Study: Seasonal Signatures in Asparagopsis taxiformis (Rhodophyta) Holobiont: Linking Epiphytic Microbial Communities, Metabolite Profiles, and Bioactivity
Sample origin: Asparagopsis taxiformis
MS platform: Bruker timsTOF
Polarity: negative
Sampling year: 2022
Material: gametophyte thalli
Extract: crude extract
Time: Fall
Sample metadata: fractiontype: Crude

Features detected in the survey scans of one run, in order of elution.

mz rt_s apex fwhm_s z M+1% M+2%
391.021 596 7.9e3 13 - - -
476.276 596 7.7e3 15 1 35 -
496.282 596 6.9e3 15 1 35 -
556.301 596 5.8e3 15 1 29 -
332.297 596 5.1e3 13 - - -
793.514 598 3.4e5 7 1 46 15
666.303 598 4.2e3 16 1 43 -
819.530 600 1.3e4 7 1 46 -
769.502 602 7.6e3 7 - - -
480.954 602 4.1e3 9 - - -
309.280 603 2.6e4 7 1 21 -
719.487 603 1.9e4 9 1 40 -
741.516 603 5.0e3 13 1 57 -
405.287 605 6.4e3 47 1 30 -
589.451 605 6.0e3 9 - - -
381.374 607 3.7e4 20 1 31 4
745.503 607 4.2e3 11 1 42 -
626.272 607 3.8e3 13 - - -
720.295 615 6.1e3 9 1 29 -
451.293 616 1.0e4 117 - - -
441.263 616 4.4e3 48 1 38 -
375.294 618 8.8e4 73 - - -
670.509 618 7.4e3 7 - - -
389.310 622 1.4e5 67 1 28 6
459.327 622 9.5e3 11 - - -
367.358 624 2.1e4 15 1 28 -
821.545 624 1.8e4 7 1 49 -
376.297 626 2.5e4 71 - - -
330.291 626 2.4e4 46 - - -
657.477 626 7.5e3 7 - - -
323.296 628 5.0e3 7 - - -
686.309 630 1.2e5 15 1 32 6
700.324 630 4.6e4 15 1 32 7
815.495 630 1.9e4 7 1 51 -
829.510 630 1.6e4 7 1 60 -
676.278 630 8.7e3 16 - - -
779.495 630 7.3e3 7 - - -
805.467 630 6.5e3 5 - - -
297.280 630 6.1e3 7 - - -
331.287 630 6.0e3 67 - - -
377.295 630 5.5e3 71 - - -
577.403 631 5.0e5 18 1 39 36
645.477 633 1.5e4 7 - - -
626.501 633 5.6e3 24 - - -
329.289 635 9.8e4 50 - - -
671.493 635 9.9e3 9 1 43 -
422.840 635 4.4e3 7 - - -
668.318 637 1.1e4 11 1 32 -
640.521 637 4.4e3 45 1 51 -
865.463 637 4.1e3 22 1 64 80
682.334 637 3.9e3 11 - - -
832.324 639 5.3e3 27 1 38 -
818.308 639 5.3e3 31 1 39 -
182.989 639 4.2e3 152 - - -
449.295 640 4.5e4 111 - - -
365.285 640 1.5e4 13 1 29 -
720.295 640 9.2e3 13 1 32 -
328.286 640 5.3e3 13 - - -
411.290 640 3.8e3 13 - - -
112.986 642 3.2e4 69 - - -
659.493 642 1.1e4 11 1 41 -
118.918 642 9.3e3 110 - - -
435.848 642 4.5e3 7 - - -
734.310 642 4.2e3 34 - - -
695.427 642 3.9e3 7 - - -
519.391 644 2.9e5 110 1 39 13
326.271 644 2.9e4 9 1 23 -
831.675 644 9.3e3 82 - - -
736.290 644 7.6e3 16 - - -
282.281 644 7.1e3 9 - - -
663.488 644 6.7e3 92 1 54 32
344.281 644 5.5e3 16 1 34 -
743.532 644 5.3e3 13 1 42 -
732.295 644 5.1e3 8 - - -
623.454 644 4.6e3 17 1 42 -
769.548 646 6.2e4 15 1 47 12
450.297 646 1.7e4 114 - - -
117.929 646 5.1e3 67 - - -
721.503 648 3.6e4 9 1 42 13
162.983 648 1.7e4 8 - - -
547.422 648 6.6e3 87 - - -
534.303 648 5.2e3 8 - - -
161.100 648 5.2e3 58 - - -
607.459 648 5.1e3 19 1 52 -
100.934 648 4.1e3 111 - - -
747.519 650 3.2e4 9 1 47 12
713.438 650 1.2e4 8 1 45 -
621.477 650 4.2e3 24 1 41 -
773.534 651 3.9e4 9 1 44 13
931.421 651 5.7e3 13 1 49 40
935.408 651 4.8e3 11 1 58 -
336.328 653 1.4e5 7 1 25 -
396.349 653 1.4e4 7 - - -
665.537 653 9.0e3 46 1 52 -
802.526 653 5.7e3 6 - - -
529.463 653 5.1e3 75 - - -
232.925 653 5.0e3 9 - - -
172.958 653 5.0e3 35 - - -
681.412 653 4.8e3 7 - - -
654.303 655 5.6e4 7 1 30 6
484.306 655 3.7e4 7 1 24 -
875.591 655 1.3e4 7 1 44 -
527.447 655 6.7e3 32 1 41 -
685.507 655 4.1e3 7 - - -
867.527 657 3.1e4 9 1 54 -
881.543 657 2.7e4 8 1 51 -
462.359 657 2.0e4 7 - - -
857.498 657 9.5e3 8 - - -
639.521 657 6.1e3 35 - - -
312.291 659 4.2e5 16 1 22 3
694.271 659 3.5e5 13 1 29 35
423.028 659 6.5e4 16 1 11 -
864.521 659 1.2e4 21 1 46 16
804.501 659 1.2e4 23 1 48 19
578.269 659 1.0e4 16 1 34 -
705.580 659 8.7e3 22 1 52 42
454.274 659 6.1e3 53 1 39 -
701.542 659 5.9e3 36 1 59 33
653.537 659 5.8e3 35 1 47 -
719.550 659 5.2e3 20 1 48 -
509.262 659 4.8e3 117 1 48 32
759.618 659 3.6e3 57 - - -
718.315 661 1.5e6 16 1 30 5
704.300 661 1.4e6 16 1 31 5
621.353 661 3.1e5 16 1 39 104
473.385 661 2.3e5 66 1 36 11
509.362 661 2.0e5 27 1 37 44
687.579 661 1.5e5 67 1 53 22
533.407 661 1.4e5 58 1 40 14
677.550 661 1.0e5 24 1 51 56
701.594 661 9.5e4 41 1 51 21
617.483 661 7.9e4 80 1 53 22
533.352 661 6.1e4 39 1 42 18
587.340 661 4.0e4 28 1 40 48
641.574 661 3.5e4 38 1 54 21
239.078 661 3.5e4 68 1 17 12
579.358 661 3.2e4 73 1 45 19
785.670 661 2.9e4 55 1 62 29
653.459 661 2.7e4 25 1 50 56
409.012 661 2.7e4 16 1 9 -
598.276 661 2.5e4 16 1 33 -
593.374 661 2.3e4 44 1 40 21
551.363 661 2.2e4 42 1 42 22
443.243 661 1.8e4 41 1 31 43
850.506 661 1.7e4 23 1 45 18
658.293 661 1.5e4 16 1 33 -
840.478 661 1.4e4 24 1 49 40
821.647 661 1.0e4 22 1 68 57
611.330 661 9.1e3 46 1 57 27
715.610 661 9.1e3 63 1 53 26
569.329 661 8.4e3 18 1 41 57
552.464 661 8.3e3 11 1 42 -
597.369 661 7.9e3 33 1 41 24
703.300 661 7.8e3 21 - - -
638.288 661 7.7e3 16 1 36 -
761.578 661 6.7e3 64 1 62 40
832.678 661 6.2e3 74 1 49 -
729.626 661 5.8e3 39 1 62 -
723.455 661 5.5e3 52 1 58 35
417.341 661 5.0e3 79 1 33 -
710.265 661 4.1e3 13 - - -
403.325 661 4.0e3 82 - - -
537.394 661 3.9e3 32 1 43 -
731.439 661 3.9e3 18 - - -
525.311 661 3.9e3 76 1 52 -
755.528 661 3.7e3 26 1 62 48
365.164 663 1.5e4 64 1 31 15
677.450 663 9.3e3 39 1 59 30
817.510 663 7.4e3 12 1 53 -
741.479 663 6.9e3 5 - - -
831.526 663 6.1e3 11 1 55 -
662.328 663 5.8e3 10 1 39 -
549.384 663 4.4e3 77 - - -
515.282 663 4.3e3 37 - - -
357.320 663 3.9e3 37 - - -
221.067 663 3.9e3 55 - - -
732.331 663 3.9e3 25 1 37 -
648.312 665 1.0e4 10 1 39 -
668.318 665 7.4e3 11 - - -
493.390 665 5.6e3 6 - - -
735.525 665 4.9e3 25 1 44 26
419.152 665 4.0e3 80 - - -
311.296 666 2.9e4 7 - - -
673.509 666 7.4e3 7 - - -
380.714 667 1.3e4 51 - - -
767.495 668 1.0e4 7 1 40 17
781.511 668 7.7e3 6 1 52 -
172.911 670 5.8e3 17 - - -
564.345 670 4.7e3 5 - - -
757.467 670 4.4e3 6 - - -
242.791 670 3.8e3 6 - - -
337.312 671 2.1e4 7 1 27 -
434.309 672 3.0e4 7 1 24 -
343.020 672 3.8e3 6 - - -
430.161 677 7.3e3 7 1 25 -
481.332 677 4.2e3 6 - - -
483.348 679 2.3e4 6 1 35 -
669.339 679 1.5e4 20 1 39 -
460.343 679 7.5e3 7 1 38 -
185.061 679 6.8e3 6 - - -
640.291 679 3.7e3 6 - - -
672.273 681 5.1e3 10 1 36 -
282.281 683 2.5e4 10 1 21 -
686.309 684 1.4e5 11 1 33 6
700.324 684 4.8e4 11 1 32 6
676.279 684 1.2e4 11 1 33 36
516.288 685 5.3e3 12 1 33 -
430.161 689 2.4e4 7 1 25 -
983.594 693 4.2e3 9 1 57 -
997.610 694 5.0e3 10 1 63 -
154.948 699 4.1e3 47 - - -
237.916 700 6.0e3 14 - - -
236.916 701 3.2e4 15 - - -
238.912 701 1.7e4 15 - - -
318.886 701 5.0e3 9 - - -
240.908 701 5.0e3 12 - - -
376.857 701 4.4e3 11 - - -
178.945 702 5.5e3 13 - - -
134.895 704 9.8e3 17 - - -
176.950 704 4.0e3 18 - - -
276.875 705 5.6e3 15 - - -
352.863 714 5.8e3 20 - - -
246.898 714 4.8e3 20 - - -
286.891 714 4.4e3 17 - - -
392.857 716 4.2e3 23 - - -
118.952 717 5.8e3 20 - - -
195.906 722 3.7e3 58 - - -
116.929 724 5.6e4 56 - - -
117.929 725 6.8e3 46 - - -
194.906 726 1.8e4 65 - - -
375.870 726 4.2e3 28 - - -
440.861 727 1.7e4 31 - - -
632.794 728 5.1e3 20 - - -
612.798 729 1.3e4 26 - - -
367.883 729 1.2e4 24 - - -
546.826 729 4.9e3 30 - - -
417.862 729 3.9e3 32 - - -
100.986 731 1.5e4 45 - - -
506.833 731 1.2e4 27 - - -
824.726 731 7.0e3 22 - - -
579.813 731 5.0e3 21 1 45 -
456.835 731 4.3e3 39 - - -
384.877 731 4.1e3 27 - - -
376.907 731 3.8e3 37 - - -
228.932 732 2.3e4 46 - - -
312.915 732 1.4e4 37 - - -
122.968 732 9.2e3 52 - - -
408.856 732 4.3e3 29 - - -
140.978 732 3.9e3 42 - - -
400.869 733 4.4e4 29 - - -
144.976 733 2.0e4 40 - - -
206.950 733 1.6e4 48 - - -
665.781 733 4.5e3 21 - - -
162.960 733 4.1e3 51 - - -
347.887 734 1.5e4 23 - - -
718.762 734 5.1e3 26 - - -
559.816 734 3.9e3 21 - - -
334.897 735 3.2e4 37 - - -
294.904 735 2.5e4 39 - - -
416.842 735 6.1e3 34 - - -
350.871 735 5.3e3 44 - - -
188.940 738 3.3e4 53 - - -
141.017 807 4.8e3 118 - - -
394.851 816 4.0e3 46 - - -
328.881 817 3.9e3 47 - - -
400.869 818 1.2e4 37 - - -
440.861 818 4.7e3 36 - - -
334.897 819 1.4e4 41 - - -
144.965 821 4.3e3 13 - - -
239.078 823 3.1e4 9 1 17 10
221.067 823 5.3e3 8 - - -
261.060 824 6.7e3 9 - - -
301.052 824 4.3e3 9 - - -
182.989 824 3.7e3 22 - - -
293.176 825 6.3e4 6 1 20 -
236.106 825 1.7e4 6 - - -
221.155 825 1.1e4 6 - - -
220.147 825 8.7e3 6 - - -
315.158 825 5.0e3 6 - - -
122.968 829 9.7e3 48 - - -
206.950 830 1.0e4 49 - - -
228.932 831 1.6e4 47 - - -
294.904 831 1.2e4 45 - - -
312.915 831 6.2e3 43 - - -
222.915 831 3.8e3 60 - - -
140.978 831 3.8e3 39 - - -
204.914 832 4.4e3 49 - - -
350.871 832 4.0e3 42 - - -
310.878 832 3.6e3 40 - - -
209.155 834 3.8e3 5 - - -
277.185 835 9.1e3 6 - - -
235.122 837 1.5e4 6 - - -
221.155 837 9.7e3 6 - - -
292.193 837 6.5e3 5 - - -
265.149 837 3.6e3 5 - - -
291.200 838 6.1e3 7 - - -
311.170 840 4.0e3 5 - - -
305.216 842 4.2e3 6 - - -
325.185 844 3.9e3 5 - - -
199.170 859 4.2e3 6 - - -
365.165 860 8.1e3 34 1 34 17
533.407 864 4.6e3 30 - - -
329.289 866 1.8e4 41 - - -
407.266 867 2.6e4 34 1 28 -
305.198 867 1.8e4 36 - - -
509.362 869 7.3e3 27 - - -
467.287 869 5.1e3 34 - - -
718.315 869 5.0e3 40 1 34 -
473.385 870 1.1e4 32 1 35 13
389.310 870 9.5e3 37 1 33 -
330.291 870 4.6e3 43 - - -
445.240 870 4.4e3 28 - - -
306.200 870 4.4e3 34 - - -
443.242 871 1.0e4 28 - - -
205.160 878 4.1e4 7 1 15 -
227.202 886 1.7e4 6 1 18 -
